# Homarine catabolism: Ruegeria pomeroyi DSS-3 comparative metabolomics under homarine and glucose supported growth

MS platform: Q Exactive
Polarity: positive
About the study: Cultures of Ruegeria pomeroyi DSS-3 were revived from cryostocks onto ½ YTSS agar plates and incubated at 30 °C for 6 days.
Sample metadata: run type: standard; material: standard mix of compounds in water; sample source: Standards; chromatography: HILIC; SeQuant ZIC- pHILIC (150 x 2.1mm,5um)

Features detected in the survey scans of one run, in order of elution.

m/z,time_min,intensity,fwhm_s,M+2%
114.067,11.15,9.5e4,4,-
152.057,11.15,9.3e4,4,-
125.071,11.15,9.3e4,4,-
128.082,11.15,9.2e4,6,-
228.069,11.15,8.6e4,4,-
162.009,11.15,8.5e4,5,-
154.098,11.15,8.4e4,7,-
127.087,11.15,7.4e4,4,-
109.076,11.15,6.8e4,4,-
152.082,11.15,6.8e4,4,-
129.102,11.15,6.7e4,9,-
115.087,11.15,6.6e4,4,-
141.066,11.15,6.0e4,5,-
136.087,11.15,5.8e4,4,-
138.066,11.15,5.6e4,13,-
146.092,11.15,5.4e4,4,-
150.103,11.15,5.2e4,6,-
127.062,11.15,4.6e4,4,-
108.056,11.15,4.2e4,8,-
157.097,11.15,4.1e4,6,-
127.050,11.15,4.0e4,6,-
101.108,11.15,3.8e4,4,-
230.248,11.15,3.4e4,15,-
112.076,11.15,3.2e4,24,-
149.082,11.15,3.0e4,9,-
159.113,11.15,2.9e4,5,-
111.067,11.15,2.9e4,20,-
174.087,11.15,2.8e4,10,-
138.027,11.15,2.8e4,10,-
176.092,11.15,2.7e4,8,-
110.060,11.15,2.5e4,24,-
96.056,11.15,2.4e4,6,-
103.956,11.15,2.4e4,18,-
206.103,11.15,2.3e4,20,-
130.123,11.15,2.3e4,25,-
166.086,11.15,2.1e4,7,-
142.086,11.15,2.0e4,15,-
193.134,11.15,1.8e4,36,-
70.029,11.17,2.8e4,17,-
125.045,11.17,1.9e4,44,-
